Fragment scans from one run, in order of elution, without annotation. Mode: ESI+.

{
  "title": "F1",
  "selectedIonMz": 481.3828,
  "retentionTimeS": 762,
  "ms2": [[481.3775, 100], [290.9911, 31], [333.0072, 25], [320.9825, 24], [264.9415, 23], [298.9881, 23], [227.1013, 21], [286.9893, 21], [365.0275, 21], [320.2663, 20], [195.0405, 20], [249.9656, 20], [304.9898, 20], [324.9998, 19], [318.9886, 19], [248.9616, 18], [195.1189, 18], [314.9936, 18], [329.0099, 17], [335.0024, 17], [276.9466, 17], [300.9832, 16], [322.9756, 16], [361.0280, 16], [266.9302, 16], [281.9514, 16], [379.0509, 16], [256.9392, 16], [316.9723, 16], [274.9474, 15], [401.0657, 15], [153.0040, 15], [296.9794, 14], [244.9443, 14], [212.9214, 14], [240.8970, 14]]
}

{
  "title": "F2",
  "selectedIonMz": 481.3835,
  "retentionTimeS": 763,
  "ms2": [[481.3813, 100], [319.2614, 52], [227.1003, 41], [302.9873, 27], [367.0303, 25], [214.9130, 21], [403.0880, 21], [365.0378, 21], [479.2722, 19], [347.0186, 19], [317.9922, 18], [272.9481, 18], [291.9946, 18], [178.9819, 17], [355.0407, 17], [153.9892, 17], [351.0206, 17], [261.9457, 16], [312.9794, 16], [323.9510, 16], [258.9789, 15], [421.0962, 15], [341.0201, 15], [272.9889, 15], [166.9956, 15], [274.9543, 14], [182.9204, 14], [241.9084, 14], [242.9255, 14], [298.9889, 14], [226.9294, 14], [252.9449, 14], [262.9491, 14], [366.0271, 14], [292.9821, 14], [264.9697, 13]]
}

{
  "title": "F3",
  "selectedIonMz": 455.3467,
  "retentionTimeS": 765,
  "ms2": [[455.3450, 100], [165.0924, 55], [172.0496, 34], [305.2812, 28], [217.1245, 22], [177.0862, 21], [145.1020, 21], [177.1245, 21], [213.0875, 19], [191.1047, 18], [205.1203, 17], [417.2695, 13], [315.1707, 13], [185.1288, 12], [236.1737, 12], [161.1031, 12], [423.3456, 12], [145.1283, 12], [135.1204, 11], [285.1803, 11], [453.3175, 11], [306.2800, 11], [180.1405, 11], [199.1482, 11], [413.3389, 11], [157.0343, 11], [191.0360, 11], [219.1461, 11], [349.1852, 11], [147.1207, 11], [207.1714, 11], [111.1110, 10], [147.0793, 10], [213.0375, 10], [244.2264, 10], [143.0882, 10]]
}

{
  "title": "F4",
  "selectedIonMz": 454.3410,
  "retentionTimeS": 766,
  "ms2": [[454.3399, 100], [172.0469, 30], [213.0891, 14], [305.2779, 10], [171.9910, 9], [306.2872, 9], [452.4544, 8], [107.0937, 7], [166.1296, 7], [374.7499, 7], [439.3397, 6], [210.9421, 6], [305.1138, 6], [147.0793, 6], [159.0384, 6], [174.0723, 6], [261.1733, 6], [245.1529, 6], [153.0545, 6], [172.1214, 6], [173.0500, 6], [389.3423, 6], [109.1128, 6], [298.2434, 6], [327.0817, 6], [375.2849, 6], [436.1066, 6], [91.0534, 6], [217.0425, 6], [235.1697, 6], [260.9525, 6], [316.0571, 6], [303.3109, 6], [376.1403, 6], [132.9939, 6], [185.1234, 6]]
}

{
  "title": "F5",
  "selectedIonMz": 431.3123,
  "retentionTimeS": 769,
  "ms2": [[151.0758, 100], [414.3481, 70], [191.1049, 43], [150.0687, 42], [431.3118, 38], [415.3553, 24], [177.0921, 20], [109.1045, 18], [192.1138, 15], [200.1452, 13], [163.0826, 13], [338.3404, 13], [241.1545, 12], [166.0901, 12], [168.9804, 11], [175.0728, 11], [321.8791, 11], [149.1013, 11], [207.0791, 11], [137.0160, 11], [152.0799, 10], [201.1222, 10], [208.2055, 10], [153.0741, 10], [371.1913, 10], [343.0980, 10], [137.0589, 9], [145.0349, 9], [119.0853, 9], [209.1301, 9], [323.2607, 9], [187.1111, 9], [245.1498, 9], [261.0737, 9], [429.3130, 9], [107.0879, 9]]
}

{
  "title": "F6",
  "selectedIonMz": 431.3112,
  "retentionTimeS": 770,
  "ms2": [[151.0762, 100], [431.3114, 61], [414.3491, 39], [191.1068, 37], [189.1341, 30], [165.0903, 21], [205.1209, 21], [137.1311, 20], [353.1934, 15], [150.0671, 15], [298.1646, 15], [163.1151, 15], [177.0889, 15], [415.3463, 14], [164.0125, 14], [177.1607, 14], [232.1526, 14], [149.0988, 14], [293.2629, 14], [175.0727, 13], [238.2433, 13], [107.0567, 13], [133.0719, 13], [158.0573, 13], [223.0992, 13], [260.0952, 13], [189.0940, 12], [323.2001, 12], [111.1194, 12], [93.0731, 12], [110.0992, 12], [164.0818, 12], [199.0276, 12], [273.2306, 12], [53.8936, 11], [153.0816, 11]]
}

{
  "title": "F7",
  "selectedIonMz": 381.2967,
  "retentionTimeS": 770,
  "ms2": [[170.9941, 100], [185.0108, 80], [174.9884, 71], [153.0200, 62], [167.0362, 59], [199.0248, 55], [181.0527, 54], [189.0063, 52], [203.0228, 46], [142.9990, 42], [131.0017, 41], [187.0053, 39], [140.9907, 34], [184.9847, 32], [157.0153, 28], [199.0010, 27], [158.9928, 27], [201.0279, 26], [176.9855, 26], [155.0160, 25], [156.9803, 24], [116.9893, 24], [190.9991, 24], [321.3089, 23], [155.0078, 21], [172.9891, 21], [209.0842, 21], [197.0112, 20], [171.0308, 20], [192.9960, 20], [224.0876, 19], [181.0266, 18], [141.0250, 18], [215.0430, 18], [227.0571, 18], [195.0703, 18]]
}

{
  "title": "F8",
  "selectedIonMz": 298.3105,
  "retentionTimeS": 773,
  "ms2": [[298.3082, 100], [115.9669, 16], [117.9605, 15], [133.9769, 14], [192.8730, 10], [119.9577, 9], [149.0967, 9], [165.0554, 8], [186.9889, 8], [210.0972, 8], [109.1030, 7], [106.0682, 7], [135.1182, 7], [162.1316, 7], [170.1271, 7], [107.0567, 7], [173.1479, 7], [215.8945, 7], [256.2686, 7], [166.9788, 7], [200.1987, 7], [133.1030, 7], [175.9816, 7], [275.2485, 7], [282.2877, 7], [116.1062, 7], [140.9988, 7], [180.1459, 7], [198.1369, 7], [215.1724, 7], [217.0162, 7], [136.8776, 7], [139.1122, 7], [225.0780, 7], [174.8654, 6], [202.8739, 6]]
}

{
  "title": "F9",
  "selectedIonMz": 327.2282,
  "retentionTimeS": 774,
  "ms2": [[327.2310, 100], [238.8825, 24], [233.8970, 23], [192.8733, 17], [325.2068, 15], [261.8912, 14], [109.1066, 13], [135.1227, 12], [171.1189, 12], [278.0785, 12], [281.9001, 12], [97.1006, 12], [111.0858, 12], [123.1166, 11], [243.2023, 11], [280.9031, 11], [253.0207, 11], [229.0887, 11], [234.8998, 11], [325.1426, 11], [211.0634, 11], [217.9101, 11], [224.2168, 11], [218.8883, 10], [243.8895, 10], [266.0076, 10], [163.1531, 10], [237.0573, 10], [126.9660, 10], [217.8808, 10], [220.8710, 10], [115.9602, 10], [175.0414, 10], [202.1383, 10], [213.0752, 10], [235.8916, 10]]
}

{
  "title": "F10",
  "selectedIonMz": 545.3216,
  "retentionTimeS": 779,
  "ms2": [[545.3218, 100], [543.4217, 33], [543.3892, 22], [165.0916, 11], [257.0784, 10], [225.1346, 8], [296.9781, 8], [135.0812, 7], [261.1573, 7], [201.1674, 7], [267.0462, 7], [159.1187, 7], [303.1553, 7], [210.0424, 6], [215.0237, 6], [360.7421, 6], [225.0481, 6], [187.9795, 6], [229.9289, 6], [430.1414, 6], [477.2581, 6], [482.0992, 6], [162.9061, 6], [543.1856, 6], [543.3173, 6], [264.1372, 6], [454.3847, 6], [472.1304, 6], [543.5192, 6], [97.0458, 6], [276.9891, 6], [305.1903, 6], [250.1580, 5], [393.1483, 5], [459.1768, 5], [503.3159, 5]]
}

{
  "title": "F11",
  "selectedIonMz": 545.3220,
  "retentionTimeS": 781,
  "ms2": [[545.3215, 100], [543.4214, 29], [165.0892, 15], [272.1163, 10], [129.0759, 10], [337.1776, 9], [532.4221, 9], [102.0711, 8], [206.0572, 8], [218.0276, 8], [542.7641, 8], [327.2179, 8], [415.2135, 8], [306.9987, 7], [343.2307, 7], [397.0005, 7], [167.0874, 7], [334.9039, 7], [133.1040, 7], [189.9743, 7], [161.1359, 7], [238.1145, 7], [273.1944, 7], [327.1789, 7], [429.5109, 7], [493.7741, 7], [176.9718, 7], [247.0302, 7], [287.1071, 7], [329.1017, 7], [175.1519, 7], [510.4318, 7], [181.0568, 7], [419.3552, 7], [467.3527, 7], [97.0713, 7]]
}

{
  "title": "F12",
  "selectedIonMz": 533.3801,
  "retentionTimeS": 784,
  "ms2": [[407.3121, 100], [533.3778, 31], [408.3169, 17], [413.0936, 15], [363.1584, 14], [389.3004, 11], [436.6920, 11], [409.3218, 11], [207.0941, 10], [277.9922, 10], [344.9967, 10], [410.3590, 10], [313.0076, 9], [412.4111, 9], [170.9940, 9], [320.2940, 9], [442.3888, 9], [466.2873, 9], [491.3783, 9], [262.9882, 9], [280.9431, 9], [303.9170, 9], [332.1810, 9], [349.0477, 9], [531.3782, 9], [149.0723, 9], [256.9540, 9], [144.9894, 9], [149.0213, 9], [158.9982, 9], [234.9411, 9], [101.0655, 9], [234.2500, 9], [488.3944, 9], [279.0339, 8], [145.0948, 8]]
}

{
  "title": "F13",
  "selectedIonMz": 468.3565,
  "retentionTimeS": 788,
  "ms2": [[468.3588, 100], [186.0629, 31], [219.0324, 13], [115.0316, 13], [305.2823, 13], [189.0082, 12], [184.8854, 11], [315.1176, 11], [211.0864, 11], [217.0277, 11], [380.8309, 11], [239.0569, 11], [307.2527, 11], [179.1759, 10], [187.0050, 10], [191.1053, 10], [225.0837, 10], [374.1035, 10], [161.1383, 10], [210.9969, 10], [95.0819, 10], [355.2545, 10], [219.1295, 10], [259.1021, 10], [358.2242, 10], [190.9974, 10], [109.0961, 10], [214.2576, 10], [199.0106, 9], [128.9696, 9], [202.0845, 9], [176.9822, 9], [270.9516, 9], [402.1497, 9], [466.5313, 9], [148.0740, 9]]
}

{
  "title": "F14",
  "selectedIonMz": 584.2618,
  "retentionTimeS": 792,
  "ms2": [[299.1384, 100], [286.1308, 28], [300.1414, 20], [301.1500, 7], [297.1206, 5], [584.2617, 5], [287.1342, 5], [227.1169, 5], [269.1044, 3], [271.1442, 3], [285.1235, 3], [271.1083, 3], [239.1192, 2], [504.3575, 2], [211.0887, 2]]
}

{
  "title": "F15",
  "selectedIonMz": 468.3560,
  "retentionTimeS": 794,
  "ms2": [[468.3551, 100], [186.0650, 24], [305.2818, 20], [160.9894, 8], [343.2050, 7], [306.2904, 7], [173.0143, 6], [204.0742, 5], [465.3644, 5], [187.0344, 5], [187.0530, 4], [199.0035, 4], [466.5370, 4], [386.9374, 4], [273.0791, 4], [347.3116, 4], [466.3744, 4], [181.0244, 4], [348.0825, 4], [169.1017, 4], [316.1663, 4], [351.2196, 4], [158.0396, 4], [170.0310, 4], [300.2754, 4], [213.1011, 4], [179.9723, 4], [189.0036, 3], [241.1142, 3], [159.0257, 3], [225.0896, 3], [128.1065, 3], [272.2454, 3], [218.0273, 3], [227.0951, 3], [454.3883, 3]]
}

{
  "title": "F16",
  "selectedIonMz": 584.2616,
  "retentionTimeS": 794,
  "ms2": [[299.1381, 100], [286.1301, 27], [300.1413, 20], [287.1346, 8], [584.2616, 7], [227.1184, 6], [301.1526, 6], [297.1241, 6], [269.1035, 4], [271.1457, 3], [285.1196, 3], [271.1034, 3], [221.1515, 3], [225.1028, 3], [165.0902, 3], [352.2411, 3], [213.1006, 3], [511.2322, 3], [145.1015, 2], [159.1125, 2], [119.0835, 2], [257.1314, 2], [224.1044, 2]]
}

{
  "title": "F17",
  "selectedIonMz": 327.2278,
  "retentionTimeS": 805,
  "ms2": [[327.2278, 100], [215.8880, 16], [255.2005, 15], [251.9070, 14], [284.2993, 13], [217.8892, 13], [284.2866, 12], [325.2167, 12], [124.0879, 11], [145.1040, 11], [243.8880, 11], [135.1111, 10], [260.2071, 10], [112.1168, 9], [285.2943, 9], [182.1039, 9], [261.8914, 9], [146.1213, 9], [245.8642, 9], [185.8775, 9], [199.8864, 9], [131.0893, 8], [137.1450, 8], [185.0691, 8], [98.1119, 8], [207.1243, 8], [188.2220, 8], [202.8764, 8], [190.1330, 8], [237.8934, 8], [205.8487, 8], [286.1140, 8], [107.0854, 8], [165.1151, 8], [284.2108, 8], [98.9642, 8]]
}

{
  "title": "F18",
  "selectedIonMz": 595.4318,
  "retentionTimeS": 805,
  "ms2": [[595.4321, 100], [317.2081, 15], [593.4282, 12], [195.1402, 10], [403.7416, 9], [318.2131, 8], [147.1212, 7], [593.2807, 6], [315.1997, 6], [419.0210, 6], [243.1215, 6], [227.1281, 6], [127.1118, 5], [263.2408, 5], [417.3503, 5], [273.1843, 5], [285.1790, 5], [507.4089, 5], [125.1006, 5], [193.1212, 5], [496.7639, 5], [532.6875, 5], [139.1073, 5], [211.1239, 5], [211.1441, 5], [334.1509, 5], [535.4391, 5], [180.1217, 5], [157.9572, 5], [360.2737, 5], [592.5257, 5], [223.1702, 5], [111.1172, 5], [246.1185, 5], [260.2071, 5], [283.2632, 5]]
}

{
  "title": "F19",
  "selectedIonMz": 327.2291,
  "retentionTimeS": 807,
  "ms2": [[327.2310, 100], [284.2949, 19], [210.8842, 13], [215.8897, 11], [233.8999, 11], [286.2863, 10], [220.8661, 10], [186.1904, 10], [136.1203, 10], [238.8813, 9], [179.0322, 9], [204.8859, 9], [149.0018, 9], [171.1213, 9], [142.1172, 8], [235.1299, 8], [169.0190, 8], [279.1964, 8], [243.8806, 8], [95.0839, 8], [119.9610, 8], [137.0944, 8], [256.2614, 8], [170.1580, 8], [192.8727, 8], [190.0069, 8], [207.1055, 8], [241.1451, 7], [98.9603, 7], [217.9070, 7], [291.6819, 7], [231.1268, 7], [232.8647, 7], [148.0868, 7], [176.0262, 7], [188.8634, 7]]
}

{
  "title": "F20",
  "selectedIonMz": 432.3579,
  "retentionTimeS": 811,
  "ms2": [[191.1060, 100], [151.0759, 64], [164.0823, 41], [189.0900, 26], [152.0818, 13], [192.1111, 12], [205.1232, 11], [135.0787, 11], [109.1023, 11], [177.0887, 10], [165.0893, 10], [163.1127, 10], [95.0852, 9], [295.2971, 8], [193.1165, 7], [322.1764, 7], [147.1177, 7], [164.1173, 7], [176.0841, 7], [188.9781, 6], [323.1795, 6], [351.1995, 6], [175.0728, 5], [201.1220, 5], [416.1482, 5], [119.0809, 5], [430.4335, 5], [93.0711, 5], [430.3228, 5], [150.0773, 5], [399.3237, 5], [191.1416, 5], [111.0459, 5], [169.0212, 5], [149.0928, 4], [393.2987, 4]]
}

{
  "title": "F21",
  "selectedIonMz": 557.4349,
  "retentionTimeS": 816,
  "ms2": [[557.4384, 100], [554.5500, 7], [555.3740, 6], [555.4993, 6], [158.0996, 6], [321.0485, 6], [151.0763, 6], [444.6701, 5], [550.6601, 5], [146.9924, 5], [350.1105, 5], [479.2505, 5], [510.3775, 5], [525.3588, 5], [275.0042, 5], [233.1499, 5], [541.2227, 5], [355.1458, 5], [417.2164, 5], [266.2150, 5], [537.5617, 5], [278.2209, 4], [513.4807, 4], [241.2254, 4], [345.0926, 4], [159.0840, 4], [173.0954, 4], [342.7960, 4], [189.1585, 4], [455.3975, 4], [481.2916, 4], [534.7909, 4], [305.0407, 4], [342.0824, 4], [111.1172, 4], [159.1185, 4]]
}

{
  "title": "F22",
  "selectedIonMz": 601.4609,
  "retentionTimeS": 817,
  "ms2": [[601.4607, 100], [177.0536, 11], [184.8853, 11], [123.0835, 10], [248.2092, 10], [325.7922, 10], [306.1805, 9], [340.4189, 9], [483.3565, 9], [467.6531, 9], [265.0552, 8], [559.1352, 8], [198.1535, 8], [355.3406, 8], [376.1478, 8], [584.5355, 8], [599.4262, 8], [147.0406, 8], [148.0765, 8], [273.1909, 8], [190.8985, 8], [145.0253, 8], [329.2384, 8], [109.0982, 8], [370.9269, 8], [298.9577, 8], [441.3315, 8], [178.0522, 7], [237.1613, 7], [342.3250, 7], [311.1920, 7], [148.9048, 7], [119.0831, 7], [293.1980, 7], [319.2098, 7], [391.3253, 7]]
}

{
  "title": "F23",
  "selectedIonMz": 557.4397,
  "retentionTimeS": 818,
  "ms2": [[557.4387, 100], [555.3972, 8], [554.5506, 7], [397.0557, 5], [101.0739, 4], [261.1411, 4], [443.8951, 4], [473.7078, 4], [362.9954, 4], [204.0418, 4], [485.3032, 4], [112.1168, 4], [343.2672, 4], [313.1940, 4], [407.0917, 4], [262.1475, 4], [445.1523, 4], [555.3439, 4], [148.1369, 4], [329.1880, 4], [96.0750, 4], [251.1176, 4], [387.3170, 4], [188.0421, 3], [273.1581, 3], [321.2480, 3], [517.2261, 3], [389.3421, 3], [234.9076, 3], [227.0173, 3], [303.0270, 3], [541.1163, 3], [109.1024, 3], [229.1548, 3], [283.0827, 3], [286.1376, 3]]
}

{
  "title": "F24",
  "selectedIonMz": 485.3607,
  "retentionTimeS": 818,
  "ms2": [[485.3550, 100], [483.3500, 19], [467.3695, 9], [219.1736, 9], [424.2415, 8], [159.1110, 8], [163.1201, 8], [395.2871, 8], [220.9635, 8], [476.9711, 8], [321.0165, 7], [327.2325, 7], [371.3711, 7], [233.1135, 7], [469.4215, 7], [219.0706, 7], [407.3564, 7], [407.0596, 7], [471.3420, 7], [188.0148, 6], [390.9754, 6], [317.0224, 6], [479.0572, 6], [442.2967, 6], [156.9969, 6], [214.2140, 6], [321.1198, 6], [443.0495, 6], [483.4670, 6], [184.8908, 5], [230.9939, 5], [246.1965, 5], [317.1463, 5], [363.2189, 5], [271.2887, 5], [160.0074, 5]]
}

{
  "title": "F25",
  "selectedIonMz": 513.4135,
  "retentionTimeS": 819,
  "ms2": [[513.4128, 100], [184.8882, 5], [343.2245, 4], [511.3979, 4], [256.2688, 3], [498.8889, 3], [235.0113, 3], [229.1971, 3], [193.0966, 3], [511.3588, 3], [200.0300, 3], [216.0626, 3], [511.8609, 3], [510.3554, 3], [247.0083, 3], [283.2602, 3], [121.0653, 3], [318.2165, 3], [374.3191, 3], [159.1186, 3], [177.1570, 3], [448.3752, 3], [131.0822, 2], [212.2433, 2], [136.0857, 2], [141.0672, 2], [171.2021, 2], [179.1308, 2], [447.3571, 2], [142.9361, 2], [177.0564, 2], [219.0381, 2], [275.0769, 2], [335.8139, 2], [387.3446, 2], [308.0653, 2]]
}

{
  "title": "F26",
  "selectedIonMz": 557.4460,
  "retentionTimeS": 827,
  "ms2": [[554.5414, 100], [123.1199, 89], [163.1480, 87], [277.2104, 77], [179.1360, 71], [135.1169, 65], [131.0862, 62], [143.1285, 60], [175.1729, 56], [143.0928, 54], [235.1757, 54], [252.2707, 54], [147.0840, 52], [174.0513, 51], [473.3445, 50], [95.0878, 49], [163.0591, 47], [305.2282, 47], [312.2976, 47], [353.1894, 47], [119.0809, 46], [144.0813, 46], [161.1282, 46], [250.0069, 46], [157.1040, 46], [351.2719, 46], [161.0979, 45], [198.0807, 45], [248.0996, 45], [149.1236, 44], [93.0769, 41], [195.1347, 41], [175.0019, 40], [314.9200, 40], [381.1995, 40], [428.9217, 40]]
}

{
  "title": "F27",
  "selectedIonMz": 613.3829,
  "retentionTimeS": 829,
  "ms2": [[613.3854, 100], [611.4297, 15], [70.0543, 9], [159.1109, 8], [227.9046, 8], [133.0909, 7], [611.3448, 7], [150.1371, 7], [340.1635, 7], [295.1343, 6], [237.2255, 6], [311.3673, 6], [332.2951, 6], [163.1149, 6], [373.2696, 6], [460.7319, 6], [205.1107, 6], [400.0277, 6], [213.1650, 6], [313.2607, 6], [158.9681, 6], [166.1166, 6], [312.1324, 6], [471.3053, 6], [206.0655, 5], [272.1405, 5], [441.3231, 5], [451.7778, 5], [135.1134, 5], [177.1089, 5], [341.2886, 5], [443.2376, 5], [461.2487, 5], [569.3527, 5], [198.9741, 5], [284.0533, 5]]
}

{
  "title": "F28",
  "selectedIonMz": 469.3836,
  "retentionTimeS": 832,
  "ms2": [[469.3849, 100], [466.5379, 11], [167.1124, 10], [449.4031, 9], [219.9132, 8], [203.0779, 8], [45.0061, 8], [421.3320, 8], [467.7785, 8], [185.1425, 8], [362.0271, 7], [109.1067, 7], [449.1840, 7], [273.0895, 7], [466.2878, 7], [262.1865, 7], [467.3401, 7], [233.0319, 7], [354.8018, 7], [182.0961, 7], [307.2845, 7], [121.1069, 6], [174.1092, 6], [181.0088, 6], [309.2144, 6], [137.1359, 6], [100.9657, 6], [213.0116, 6], [323.2610, 6], [467.5358, 6], [207.0572, 6], [298.3467, 6], [329.1452, 6], [403.3670, 6], [425.2704, 6], [451.2380, 6]]
}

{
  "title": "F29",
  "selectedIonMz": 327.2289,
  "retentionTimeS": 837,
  "ms2": [[327.2279, 100], [256.2548, 16], [215.9003, 14], [243.8833, 14], [174.9940, 14], [238.8860, 14], [263.8803, 13], [199.1509, 12], [233.8982, 11], [325.2169, 11], [158.1122, 9], [108.0358, 9], [214.2170, 9], [222.8681, 8], [105.0706, 8], [230.8943, 8], [232.8715, 8], [285.2004, 8], [158.9606, 8], [267.1870, 8], [115.9620, 7], [186.2149, 7], [202.8709, 7], [163.1480, 7], [151.1057, 7], [194.8741, 7], [220.8669, 7], [156.9770, 7], [223.8687, 7], [229.1187, 7], [240.8743, 7], [245.8786, 7], [173.1347, 7], [236.0057, 7], [283.1697, 7], [289.1347, 7]]
}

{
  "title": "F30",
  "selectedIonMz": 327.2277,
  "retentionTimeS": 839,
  "ms2": [[327.2281, 100], [192.8728, 13], [325.2118, 12], [145.0971, 11], [174.8915, 9], [233.8990, 8], [243.8839, 8], [194.9876, 7], [232.8617, 7], [221.2236, 7], [157.0666, 7], [185.8814, 7], [199.1144, 7], [135.1111, 6], [194.8738, 6], [245.8811, 6], [253.9067, 6], [235.8011, 6], [256.2608, 6], [187.8731, 6], [193.8649, 6], [228.9081, 6], [108.0750, 6], [158.9556, 6], [230.8543, 6], [263.8955, 6], [149.0165, 6], [238.9033, 6], [148.1152, 5], [199.8893, 5], [210.8785, 5], [212.8808, 5], [220.8732, 5], [171.0772, 5], [117.9536, 5], [119.0810, 5]]
}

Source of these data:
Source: Homo sapiens
Acquired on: maXis
Study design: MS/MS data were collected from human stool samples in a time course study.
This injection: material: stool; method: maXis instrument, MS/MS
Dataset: Human Stool Study from Human Stool
